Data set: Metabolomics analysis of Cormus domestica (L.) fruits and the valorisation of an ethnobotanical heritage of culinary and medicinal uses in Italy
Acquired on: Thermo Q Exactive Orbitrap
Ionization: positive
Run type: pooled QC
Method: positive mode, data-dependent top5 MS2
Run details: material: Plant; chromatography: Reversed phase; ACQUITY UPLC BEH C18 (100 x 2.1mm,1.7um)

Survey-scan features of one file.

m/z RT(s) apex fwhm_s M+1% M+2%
129.0655 29 3.8e6 2 - -
328.1059 29 3.7e6 3 - -
102.0548 29 3.0e6 6 - -
451.1442 29 3.0e6 3 - -
282.1183 29 2.9e6 3 - -
149.0265 29 2.7e6 3 - -
194.1020 29 2.3e6 4 - -
168.0488 29 2.3e6 3 - -
205.0813 29 1.9e6 4 - -
458.1496 29 1.9e6 3 - -
84.0443 29 1.5e6 6 - -
432.1709 29 1.5e6 3 - -
255.0972 29 6.8e6 3 - -
116.0747 29 6.4e6 3 - -
191.1023 29 5.9e6 3 - -
295.1023 29 5.6e6 3 - -
123.0551 29 5.3e6 3 - -
649.2177 29 4.5e6 3 - -
234.0969 29 4.2e6 4 - -
192.0863 29 4.0e6 5 - -
236.1125 29 3.3e6 3 - -
351.0684 29 3.0e6 3 - -
277.0907 29 2.4e6 5 - -
248.1125 29 2.4e6 4 - -
414.1600 29 1.8e6 4 - -
207.0650 29 1.7e6 5 - -
100.0755 29 1.4e6 3 - -
339.1286 29 1.3e6 4 - -
321.1173 29 1.3e6 6 - -
370.1703 29 1.2e6 4 - -
231.0261 29 1.2e6 2 - -
107.0490 29 1.1e6 8 - -
218.1020 30 6.9e6 4 - -
181.0493 30 6.9e6 5 - -
176.0915 30 6.6e6 4 - -
169.0493 30 5.9e6 6 - -
144.1017 30 5.7e6 3 - -
261.0602 30 5.6e6 7 - -
151.0387 30 5.2e6 5 - -
187.0600 30 5.0e6 6 - -
102.1276 30 4.9e6 4 - -
202.1071 30 4.8e6 2 - -
164.0916 30 4.5e6 3 - -
152.0704 30 4.4e6 3 - -
246.0605 30 4.4e6 3 - -
158.0810 30 3.9e6 6 - -
148.0965 30 3.9e6 5 - -
337.0529 30 3.5e6 3 - -
310.1130 30 3.5e6 4 - -
172.0965 30 3.5e6 7 - -
162.1123 30 3.5e6 3 - -
194.1173 30 3.4e6 3 - -
178.1224 30 3.2e6 2 - -
187.1075 30 3.2e6 3 - -
219.0972 30 3.0e6 3 - -
280.1025 30 2.7e6 4 - -
125.0595 30 2.7e6 6 - -
190.1071 30 2.6e6 5 - -
173.0919 30 2.5e6 2 - -
250.0918 30 2.5e6 4 - -
167.0371 30 2.5e6 3 - -
188.1278 30 2.4e6 3 - -
135.0439 30 2.3e6 5 - -
195.0649 30 2.3e6 5 - -
201.0756 30 2.3e6 4 - -
224.1126 30 2.3e6 5 - -
175.1077 30 2.3e6 3 - -
132.0653 30 2.1e6 6 - -
208.1177 30 2.0e6 4 - -
227.0580 30 1.9e6 3 - -
217.1181 30 1.9e6 4 - -
273.0968 30 1.8e6 4 - -
243.0496 30 1.8e6 7 - -
178.1070 30 1.8e6 4 - -
476.1602 30 1.7e6 4 - -
88.0392 30 1.5e6 5 - -
384.1495 30 1.3e6 4 - -
179.0700 30 1.3e6 6 - -
150.0760 30 1.3e6 5 - -
200.0914 30 1.2e6 5 - -
230.1020 30 1.2e6 5 - -
255.0860 30 1.0e6 3 - -
221.0654 30 9.9e5 9 - -
326.1443 30 9.6e5 8 - -
112.0473 31 7.0e6 5 - -
186.0759 31 6.7e6 3 - -
220.1176 31 5.5e6 4 - -
144.0653 31 5.5e6 5 - -
71.0490 31 5.4e6 7 - -
193.0493 31 5.1e6 5 - -
153.0755 31 4.9e6 5 - -
385.1315 31 4.6e6 6 - -
504.1917 31 4.5e6 3 - -
137.0807 31 4.5e6 6 - -
131.0701 31 4.4e6 6 - -
189.1230 31 4.3e6 3 - -
189.0758 31 4.3e6 12 - -
153.0544 31 3.9e6 7 - -
305.0858 31 3.9e6 9 - -
135.0650 31 3.8e6 6 - -
82.0650 31 3.7e6 7 - -
139.0499 31 3.7e6 3 - -
223.0808 31 3.6e6 6 - -
123.0438 31 3.6e6 9 - -
235.0598 31 3.4e6 4 - -
225.0754 31 3.3e6 5 - -
171.0649 31 3.2e6 7 - -
235.0811 31 2.9e6 6 - -
191.0547 31 2.8e6 11 - -
220.0812 31 2.7e6 4 - -
75.0439 31 2.7e6 6 - -
142.0861 31 2.7e6 3 - -
243.0860 31 2.7e6 5 - -
460.2025 31 2.4e6 4 - -
70.0367 31 2.3e6 6 - -
350.1442 31 2.2e6 3 - -
262.1282 31 2.2e6 3 - -
173.0446 31 2.2e6 9 - -
178.0707 31 2.2e6 3 - -
219.0861 31 2.2e6 4 - -
126.0548 31 2.1e6 5 - -
216.0865 31 2.0e6 5 - -
112.9997 31 2.0e6 4 - -
225.0154 31 2.0e6 5 - -
219.1335 31 2.0e6 3 - -
84.0806 31 2.0e6 5 - -
284.0986 31 2.0e6 3 - -
114.0548 31 1.9e6 6 - -
197.1017 31 1.9e6 8 - -
290.1231 31 1.8e6 3 - -
168.0653 31 1.7e6 5 - -
149.0443 31 1.7e6 11 - -
337.1115 31 1.7e6 5 - -
177.0543 31 1.6e6 5 - -
277.1029 31 1.6e6 6 - -
123.0650 31 1.5e6 6 - -
671.1988 31 1.5e6 3 - -
195.0051 31 1.2e6 5 - -
243.0261 31 1.2e6 4 - -
173.0555 31 1.2e6 3 - -
192.1229 31 1.1e6 6 - -
201.0519 31 1.0e6 4 - -
197.0807 31 9.9e5 7 - -
312.1288 31 9.7e5 17 - -
72.0806 31 5.7e6 4 - -
113.0343 31 5.0e6 3 - -
228.1439 31 4.5e6 4 - -
162.0758 31 4.5e6 9 - -
200.1125 31 4.1e6 5 - -
300.1651 31 3.6e6 3 - -
522.2024 31 3.4e6 4 - -
274.0918 31 3.3e6 2 - -
207.0861 31 3.1e6 13 - -
173.0808 31 3.0e6 6 - -
105.0545 31 2.7e6 8 - -
290.0755 31 2.4e6 4 - -
121.0646 31 2.4e6 4 - -
202.0707 31 2.2e6 5 - -
143.0701 31 2.2e6 8 - -
155.0701 31 2.2e6 9 - -
195.0861 31 1.9e6 5 - -
245.0766 31 1.6e6 3 - -
149.0806 31 1.5e6 4 - -
131.0102 31 1.4e6 4 - -
195.1224 31 1.3e6 20 - -
246.1447 31 1.3e6 4 - -
95.0490 31 1.2e6 6 - -
215.0913 31 8.4e5 9 - -
125.0232 32 6.8e6 16 - -
127.0348 32 3.3e6 7 - -
131.0337 32 3.2e6 13 - -
191.0913 32 2.6e6 7 - -
212.1125 32 2.5e6 7 - -
71.0126 32 2.2e6 8 - -
141.0180 32 2.1e6 13 - -
155.0338 32 2.0e6 13 - -
245.1283 32 1.6e6 24 - -
395.1156 32 1.5e6 4 - -
119.0337 32 1.5e6 14 - -
343.1232 32 1.4e6 6 - -
146.0447 32 1.1e6 4 - -
233.0627 33 7.0e6 6 - -
321.0790 33 4.8e6 7 - -
388.1810 33 3.2e6 4 - -
411.1471 33 1.2e6 6 - -
211.1439 33 1.1e6 440 - -
117.0180 33 1.0e6 5 - -
481.1161 33 9.4e5 7 - -
127.0752 33 8.4e5 14 - -
109.0647 33 6.9e5 13 - -
119.0701 34 4.7e6 7 - -
316.1237 34 2.3e6 4 - -
107.0701 34 2.3e6 8 - -
256.1388 34 1.4e6 4 - -
344.1548 34 1.4e6 4 - -
197.1283 34 1.3e6 384 - -
256.1022 34 1.2e6 7 - -
196.0814 34 1.2e6 12 - -
148.0425 34 1.1e6 6 - -
359.0084 34 6.8e5 5 - -
330.1393 34 3.2e6 4 - -
152.0551 34 3.1e6 5 - -
135.0286 34 3.0e6 7 - -
335.0946 34 2.5e6 7 - -
172.9845 34 2.1e6 4 - -
240.1075 34 1.9e6 9 - -
492.1919 34 1.5e6 5 - -
176.1279 34 1.4e6 15 - -
192.0501 34 1.3e6 7 - -
340.1235 34 1.1e6 4 - -
226.0917 34 7.5e5 5 - -
345.0788 34 6.0e5 4 - -
124.0392 35 4.8e6 8 - -
321.9616 35 4.3e6 4 - -
238.0918 35 3.0e6 7 - -
240.1438 35 2.1e6 6 - -
293.0083 35 2.0e6 5 - -
268.1388 35 2.0e6 6 - -
154.0021 35 1.9e6 5 - -
322.9698 35 1.9e6 3 - -
306.9971 35 1.6e6 4 - -
300.1288 35 1.5e6 4 - -
277.9718 35 1.5e6 5 - -
201.0366 35 1.5e6 26 - -
368.0035 35 1.4e6 5 - -
312.9667 35 1.3e6 3 - -
379.9669 35 1.2e6 5 - -
296.0976 35 1.2e6 9 - -
330.9634 35 1.1e6 3 - -
324.9697 35 1.0e6 4 - -
231.0264 35 9.4e5 4 - -
291.0195 35 8.9e5 4 - -
170.0420 35 8.6e5 3 - -
662.2130 35 7.1e5 5 - -
162.0396 35 6.9e5 3 - -
233.0421 35 6.6e5 4 - -
189.0391 35 6.6e5 12 - -
328.1601 35 6.1e5 4 - -
245.0630 36 4.3e6 11 13 -
238.1282 36 2.9e6 5 - -
152.0471 36 1.7e6 23 - -
177.0230 36 1.5e6 5 - -
409.1311 36 1.2e6 5 - -
270.1545 36 1.1e6 9 - -
231.0473 36 9.8e5 9 - -
183.0047 36 7.9e5 4 - -
340.1600 36 7.9e5 5 - -
129.0521 37 7.0e6 4 - -
497.1473 37 3.6e6 6 - -
173.0417 37 1.0e6 12 - -
372.1133 37 1.0e6 8 - -
218.9811 37 8.0e5 4 - -
234.9535 37 7.9e5 4 - -
314.1807 37 7.8e5 5 - -
233.9455 37 6.9e5 3 - -
130.0578 37 2.5e6 10 - -
326.1808 37 1.2e6 8 - -
291.1049 38 3.7e6 5 - -
184.9785 38 8.4e5 3 - -
161.0120 39 1.6e6 4 - -
176.9843 39 1.6e6 5 - -
377.0688 39 1.3e6 6 - -
127.0347 39 1.1e6 13 - -
427.0164 39 5.8e5 10 - -
123.0473 40 2.8e6 11 - -
426.0088 40 1.0e6 13 - -
169.0130 40 2.5e6 5 - -
187.0235 40 8.1e5 6 - -
242.9900 40 8.0e5 5 - -
230.9899 41 3.8e6 13 - -
247.1286 41 1.6e6 5 - -
220.0413 41 8.7e5 6 - -
193.0341 42 7.0e6 12 7 -
111.0076 42 6.9e6 7 6 -
275.0735 42 6.6e6 6 11 -
157.0131 42 5.2e6 6 10 -
423.1106 42 4.1e6 6 14 -
407.0429 42 3.9e6 6 16 -
437.9724 42 1.8e6 6 42 -
291.9511 42 1.3e6 7 - -
255.2317 42 1.3e6 153 - -
212.0074 42 1.2e6 5 - -
303.0685 42 1.1e6 12 - -
256.1289 42 1.1e6 6 - -
308.0192 42 8.9e5 20 - -
410.0503 42 8.7e5 6 - -
316.0549 42 8.6e5 5 - -
455.0478 42 8.4e5 6 - -
409.0190 42 8.2e5 7 - -
271.2631 42 7.6e5 130 - -
164.0540 42 7.2e5 10 - -
454.0401 42 7.1e5 6 - -
228.0839 43 1.5e6 7 - -
121.0395 43 1.4e6 6 - -
276.9865 43 8.5e5 6 - -
284.1702 43 8.5e5 14 - -
176.0551 43 8.2e5 12 - -
206.0258 43 6.7e5 10 - -
177.9921 43 6.6e5 9 - -
273.0215 44 5.4e6 6 9 -
319.0998 44 5.0e6 6 15 -
261.0943 44 4.1e6 14 11 -
268.0662 44 2.4e6 9 - -
302.0868 44 1.2e6 6 - -
338.1807 44 3.4e6 15 - -
317.0842 44 1.9e6 20 - -
332.1338 44 1.1e6 6 - -
390.1368 44 9.9e5 9 - -
314.1443 44 9.0e5 8 - -
187.0079 44 8.7e5 20 - -
210.0371 45 3.7e6 12 - -
157.0470 45 2.6e6 10 - -
142.0498 46 1.2e6 12 - -
245.0765 46 6.8e5 9 - -
439.1784 47 3.1e6 6 20 -
142.9493 47 6.3e5 21 - -
141.9585 48 3.1e6 17 - -
173.0286 48 2.0e6 18 - -
280.9954 48 1.4e6 21 - -
159.9690 48 1.1e6 18 - -
184.9853 48 9.5e5 16 - -
143.9589 48 9.0e5 17 - -
309.0269 48 7.4e5 24 - -
293.0542 48 7.3e5 22 - -
116.9718 48 7.3e5 16 - -
133.0345 48 6.1e5 21 - -
523.1996 48 6.0e5 5 - -
167.9633 48 5.6e5 17 - -
151.9496 48 8.0e5 18 - -
279.9875 48 6.5e5 17 - -
127.0349 48 6.1e5 11 - -
289.0894 49 3.6e6 21 12 -
283.2631 49 1.3e6 171 - -
144.9973 49 9.3e5 21 - -
141.0181 49 8.8e5 40 - -
127.0439 49 6.2e5 13 - -
164.0341 49 5.7e5 119 - -
172.9923 50 1.1e6 21 - -
214.0595 50 7.4e5 19 - -
140.9523 51 1.1e6 21 - -
180.0630 51 6.6e5 7 - -
297.0579 51 5.7e5 7 - -
118.9425 51 5.6e5 19 - -
139.0388 52 1.5e6 21 - -
136.0756 52 1.5e6 19 - -
117.0909 52 9.8e5 14 - -
135.1014 52 7.2e5 14 - -
180.1017 52 4.2e6 7 10 -
188.0552 52 3.4e6 12 - -
170.0446 52 2.6e6 12 - -
157.0833 52 1.5e6 11 - -
149.9527 52 1.4e6 17 - -
172.9767 52 1.4e6 15 - -
149.0024 52 1.3e6 19 - -
198.0734 53 5.8e5 14 - -
257.0630 54 9.7e5 8 - -
153.0546 54 8.9e5 31 - -
161.9695 55 8.5e5 18 - -
182.0289 55 7.9e5 17 - -
233.1495 55 7.2e5 16 - -
166.0709 56 2.6e6 11 - -
152.0705 56 2.5e6 7 - -
169.0130 56 1.1e6 7 - -
113.9636 56 1.1e6 16 - -
232.9967 56 8.8e5 8 - -
173.9846 56 6.9e5 18 - -
248.9692 56 6.3e5 5 - -
149.0444 56 2.3e6 18 - -
132.9581 56 2.2e6 21 - -
150.9687 56 1.6e6 20 - -
134.9963 56 1.3e6 21 - -
149.0807 56 1.2e6 13 - -
120.9807 56 1.1e6 20 - -
119.0189 56 1.0e6 21 - -
164.9843 56 9.6e5 20 - -
158.9630 56 9.3e5 21 - -
273.0944 56 8.8e5 19 - -
193.0081 56 7.5e5 13 - -
301.0894 59 3.0e6 17 9 -
169.0620 59 1.8e6 9 - -
126.0618 60 1.2e6 7 - -
117.0565 60 1.1e6 8 - -
147.0489 60 7.1e5 5 - -
146.0411 60 6.3e5 8 - -
352.0815 60 5.9e5 6 - -
271.0654 60 5.7e5 7 - -
193.0383 60 2.4e6 9 - -
176.0309 60 6.0e5 9 - -
198.9942 61 5.0e6 9 6 -
280.0604 61 4.1e6 8 - -
281.0685 61 3.9e6 8 10 40
235.0627 61 3.7e6 8 8 15
315.1280 61 2.3e6 7 14 -
249.1182 61 2.1e6 8 14 12
234.0548 61 2.0e6 8 - -
190.0286 61 2.0e6 8 - -
200.0804 61 1.6e6 8 17 -
193.0005 61 1.5e6 9 - -
159.0501 61 1.4e6 9 - -
168.0879 61 1.3e6 6 - -
